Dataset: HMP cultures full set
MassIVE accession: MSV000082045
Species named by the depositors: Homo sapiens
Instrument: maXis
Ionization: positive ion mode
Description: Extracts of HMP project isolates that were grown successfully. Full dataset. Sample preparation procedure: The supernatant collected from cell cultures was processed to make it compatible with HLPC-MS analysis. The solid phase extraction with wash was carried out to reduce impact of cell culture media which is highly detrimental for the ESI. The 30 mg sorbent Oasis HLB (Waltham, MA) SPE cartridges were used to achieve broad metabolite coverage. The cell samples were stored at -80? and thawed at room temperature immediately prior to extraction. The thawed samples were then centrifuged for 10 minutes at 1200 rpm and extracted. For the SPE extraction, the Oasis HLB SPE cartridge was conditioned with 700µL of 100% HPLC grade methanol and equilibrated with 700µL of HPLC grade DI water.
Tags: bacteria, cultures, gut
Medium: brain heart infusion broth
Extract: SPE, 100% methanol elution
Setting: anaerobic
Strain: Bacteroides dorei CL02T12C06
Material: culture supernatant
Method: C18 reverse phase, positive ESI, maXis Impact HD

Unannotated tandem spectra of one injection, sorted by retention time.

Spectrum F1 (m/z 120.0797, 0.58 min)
78.9840 6
87.0788 7
96.9944 5
103.0492 11
105.0662 8
106.0222 10
120.0783 100

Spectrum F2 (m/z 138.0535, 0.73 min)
94.0642 17
95.0626 8
108.0150 7
116.9624 6
121.0717 11
138.0521 100

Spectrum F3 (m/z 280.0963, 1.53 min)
98.0577 10
102.0349 7
107.0484 17
136.0753 34
149.0766 20
163.0154 6
172.0247 8
203.0524 8
211.0090 7
213.0854 7
231.2066 8
236.0729 7
241.0046 7
246.0154 8
247.0701 7
261.1207 50
277.0365 13
280.0977 100

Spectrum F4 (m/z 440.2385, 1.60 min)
86.0935 22
116.0688 23
127.0848 100
143.0801 38
155.0787 85
171.0744 23
183.1450 16
184.9861 16
195.0836 15
208.9901 15
213.1211 39
240.1739 31
268.1662 19
278.1466 20
324.1423 21
325.1866 60
335.0899 17
412.2214 23

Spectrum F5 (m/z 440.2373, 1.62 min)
115.0822 16
127.0863 83
155.0794 100
158.0905 18
171.0779 18
195.0901 12
199.1087 12
240.1684 28
245.1251 20
247.1085 15
251.0799 11
278.1568 17
312.1677 20
325.1889 23
330.1746 18
369.1957 16
411.7304 28
440.2341 11

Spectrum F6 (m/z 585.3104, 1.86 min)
227.1369 29
264.1195 9
265.0895 5
273.1280 14
283.0959 5
301.1059 7
319.1207 13
347.1106 5
360.1549 22
361.1833 6
362.1880 9
368.1798 100
368.6844 40
369.1661 10
369.6725 7
370.1833 6
379.6896 7
472.2433 9

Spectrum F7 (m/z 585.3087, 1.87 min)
86.0971 7
227.1357 26
228.1423 10
264.1248 19
283.0934 10
301.1037 18
319.1141 14
360.1564 35
360.6576 11
361.1840 7
362.1862 7
368.1810 100
368.6808 39
369.1627 9
369.1960 9
380.1921 8
472.2388 10
472.7516 7

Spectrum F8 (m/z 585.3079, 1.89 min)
86.0947 11
227.1353 26
265.0885 7
273.1265 11
283.0935 14
301.1108 12
302.1159 7
303.0692 10
319.1175 12
359.1823 8
360.1571 31
360.6606 15
361.1266 10
368.1833 100
368.6865 35
369.1702 14
369.6598 9
472.2480 27

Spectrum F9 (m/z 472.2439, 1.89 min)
86.0966 8
181.0944 4
198.1312 4
199.1428 6
227.1401 11
249.1199 100
250.1202 10
251.0718 6
267.1309 22
273.1241 4
283.0938 5
301.1098 5
360.1634 4
360.6873 9
361.1860 11
368.1824 36
368.6849 12
369.1716 5

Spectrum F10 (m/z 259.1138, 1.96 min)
84.0734 9
93.0642 9
107.0475 8
112.0852 8
116.0694 24
118.0732 10
120.0805 17
129.0168 11
130.0652 7
139.9423 7
147.0444 10
189.0034 8
197.1182 7
201.0952 11
214.0507 10
217.9311 11
235.0452 14
259.1156 100

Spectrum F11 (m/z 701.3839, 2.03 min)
227.1372 3
244.1366 1
249.1208 100
250.1205 13
251.1247 2
267.1297 2
290.1467 1
475.2531 15
476.2417 4

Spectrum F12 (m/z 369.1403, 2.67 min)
85.0637 27
86.0981 5
97.0272 5
103.0761 5
110.0705 8
115.0367 4
116.0716 6
136.0148 7
152.0564 4
153.0401 24
156.1350 6
208.1067 3
217.1070 100
229.1556 3
238.0944 3
244.1156 2
251.1435 3
367.2010 8

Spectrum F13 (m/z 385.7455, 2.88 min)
86.0961 51
120.0793 100
126.0897 20
132.0994 78
154.0849 24
171.1480 40
184.0755 14
195.1096 16
197.1307 16
199.1438 57
212.1372 15
217.1298 15
245.1321 17
279.1676 22
298.2127 18
325.1953 13
340.2226 14
342.1758 39

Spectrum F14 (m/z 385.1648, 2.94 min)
116.0702 23
125.0344 38
126.0892 11
155.0432 19
171.0783 12
173.0907 12
191.0447 100
196.0718 11
198.1495 15
209.0527 41
210.0594 21
228.1395 11
229.1570 13
273.1753 16
283.0853 12
311.1286 11
314.2121 13
383.2074 12

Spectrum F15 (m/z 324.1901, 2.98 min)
120.0844 17
127.0777 9
137.0672 16
142.0262 8
143.1042 10
150.0795 11
177.1336 9
178.0716 8
179.1117 41
183.0968 11
219.1591 10
249.1478 9
259.9688 10
278.1777 9
282.0812 8
305.0845 9
313.2062 9
324.1945 100

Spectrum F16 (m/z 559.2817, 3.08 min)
110.0695 6
116.0766 5
130.0624 5
334.1770 5
335.6766 8
374.1687 5
408.2036 6
457.7311 5
474.1997 6
474.2281 6
480.2285 5
493.7383 5
502.7346 15
503.2408 11
503.7434 5
537.2745 6
550.7816 8
559.2821 100

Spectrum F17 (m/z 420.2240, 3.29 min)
85.0653 3
123.0690 3
136.0612 67
137.0565 12
148.0601 32
189.0840 3
195.0168 3
197.0826 3
204.1215 100
205.1215 9
217.1065 6
225.0230 3
275.9687 4
294.0834 4
301.1627 3
326.0617 3
339.0109 4
361.2370 3

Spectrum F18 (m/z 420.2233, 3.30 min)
91.0658 15
110.0685 10
119.0316 9
133.0448 12
136.0609 63
148.0626 60
150.0573 11
195.0863 10
204.1237 100
210.0782 12
224.9636 10
227.1416 9
228.1149 11
349.1415 9
388.9028 11
391.7361 10
400.2423 9
420.2173 38

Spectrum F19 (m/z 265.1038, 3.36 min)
137.0605 8
193.0895 8
196.9226 11
223.0553 7
224.1374 9
225.0338 24
235.0008 10
265.1028 100

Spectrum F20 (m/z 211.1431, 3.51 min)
84.0802 10
86.0945 17
97.0249 8
117.9991 6
130.9934 9
131.9311 6
134.9790 5
135.0235 8
138.1270 9
140.1405 7
146.9820 8
154.0726 8
161.9872 11
168.1378 7
169.1374 10
183.1480 10
183.9872 9
211.1413 100

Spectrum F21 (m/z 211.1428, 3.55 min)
76.9701 6
98.0569 17
116.9818 6
129.0613 8
140.1368 6
183.0910 6
183.1492 8
184.1546 4
188.9626 6
194.9974 10
203.0572 8
211.1416 100

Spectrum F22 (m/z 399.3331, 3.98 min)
95.0845 7
112.0844 6
112.9961 7
114.1027 8
115.0876 10
115.9979 10
158.0993 7
176.1199 7
207.0823 7
217.9531 8
267.0656 6
274.0061 8
292.9809 8
311.8699 7
341.2962 9
355.1239 7
379.3284 8
399.3319 100

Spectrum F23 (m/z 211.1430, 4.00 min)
84.0807 11
86.0931 16
98.0606 27
114.0806 12
126.9200 12
151.1066 9
153.0740 13
156.9724 8
183.1503 17
211.1409 100

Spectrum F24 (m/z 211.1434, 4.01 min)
86.0969 7
98.0643 11
108.9160 10
128.9634 5
129.9307 9
136.0825 10
143.9931 8
153.0654 9
154.0707 6
164.0711 9
183.1466 17
186.9720 9
211.1407 100

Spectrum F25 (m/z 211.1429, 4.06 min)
86.1004 10
98.0564 19
100.0001 8
137.0703 19
152.0732 7
154.0721 9
183.0132 11
183.1483 16
185.1804 6
194.0543 6
211.1400 100

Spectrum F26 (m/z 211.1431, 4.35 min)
86.0976 14
98.0579 5
114.0934 9
132.9571 9
154.0743 6
168.9503 4
183.1435 17
195.1089 6
206.9768 10
211.1416 100

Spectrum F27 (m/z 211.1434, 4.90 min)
86.0945 62
98.0590 100
99.8505 29
167.0130 62
183.1446 95
186.9273 64

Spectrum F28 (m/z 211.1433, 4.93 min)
86.0928 11
87.1002 9
98.0581 15
125.9823 7
137.1294 8
138.1243 6
166.0753 8
175.1016 14
182.8801 8
183.1484 7
194.0803 9
196.0651 7
211.1454 100

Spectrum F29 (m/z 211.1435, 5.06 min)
86.0963 16
108.9104 6
114.0859 12
123.0841 8
132.9610 7
154.0714 5
175.9490 9
183.1407 13
184.0733 5
194.1207 6
211.1442 100

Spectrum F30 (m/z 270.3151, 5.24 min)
85.1016 7
111.1162 9
113.1317 8
131.0598 8
142.0758 6
186.0366 8
190.8489 7
192.9134 5
204.9649 5
211.0883 8
226.2588 7
251.2325 10
270.3173 100

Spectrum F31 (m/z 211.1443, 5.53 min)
84.9578 5
86.0950 33
98.0627 18
128.0768 10
151.0107 9
155.0691 8
168.1514 8
197.1129 9
209.1530 6
211.1454 100

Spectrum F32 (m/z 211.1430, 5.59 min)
86.0976 12
88.0478 12
98.0579 13
114.0868 13
146.0028 6
155.0717 11
169.0954 11
170.9149 6
183.1525 16
185.1660 11
186.9798 9
187.0118 7
188.9584 9
193.0629 7
211.1460 100

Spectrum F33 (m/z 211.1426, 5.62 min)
81.0327 11
86.0955 41
98.0586 11
111.1115 12
130.9994 10
137.0465 9
138.1181 7
183.1507 16
185.1641 8
186.9843 7
193.0736 6
211.1410 100

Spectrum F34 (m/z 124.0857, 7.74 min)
80.0569 6
84.0628 3
124.0862 100

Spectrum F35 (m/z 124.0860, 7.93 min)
123.0903 11
124.0543 3
124.0861 100

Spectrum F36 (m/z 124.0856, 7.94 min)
83.0565 12
84.0440 3
106.0705 4
115.9638 3
124.0861 100

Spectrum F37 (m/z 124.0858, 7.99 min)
83.0589 4
84.0616 4
93.9570 3
116.9729 4
124.0848 100

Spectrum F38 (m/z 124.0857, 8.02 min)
74.9205 2
83.0592 5
107.0613 3
124.0860 100

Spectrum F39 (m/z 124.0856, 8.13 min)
83.0595 12
84.0544 3
124.0851 100

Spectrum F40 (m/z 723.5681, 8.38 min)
83.0818 4
174.9550 3
190.8984 4
261.2541 5
278.2825 7
279.2699 3
284.8161 4
294.2769 3
296.2907 9
320.2973 6
338.3050 6
546.5286 5
547.5121 3
564.5424 6
582.5451 100
583.5461 35
584.5466 11
723.5722 5

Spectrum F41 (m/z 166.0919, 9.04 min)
112.0779 40
122.0680 39
124.0841 100
137.1047 44
161.0815 35

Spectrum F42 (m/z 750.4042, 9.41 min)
147.1121 3
173.1313 2
219.0918 12
237.1005 4
251.0801 3
271.0758 3
299.0242 4
331.1473 6
471.1518 5
490.1557 3
653.3198 3
693.3407 8
694.3542 4
695.3399 4
709.3794 100
710.3838 42
711.3778 49
712.3828 12

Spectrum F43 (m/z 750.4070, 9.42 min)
175.1124 4
191.1420 4
219.0889 9
255.0449 3
271.0987 3
331.1433 4
332.1564 3
471.1466 8
653.3138 5
693.3489 12
694.3419 3
695.3458 3
696.3688 3
709.3807 100
710.3815 42
711.3829 55
712.3819 14
713.3788 4

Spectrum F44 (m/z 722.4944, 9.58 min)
307.1043 3
327.0758 13
328.0806 4
383.1418 8
384.1426 3
439.2073 20
440.2118 4
495.2651 26
496.2671 8
551.3251 10
552.3339 4
607.4025 13
608.3992 8
663.4561 51
664.4554 21
685.4357 100
686.4399 27
687.4490 3

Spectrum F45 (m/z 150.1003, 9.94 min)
80.9426 7
93.0702 17
108.0739 5
109.0744 9
110.0722 8
111.0736 9
123.0905 5
124.0877 6
134.0807 13
138.9382 9
150.1021 100

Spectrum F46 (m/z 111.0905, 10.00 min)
78.9959 4
93.0473 5
97.0109 7
111.0905 100
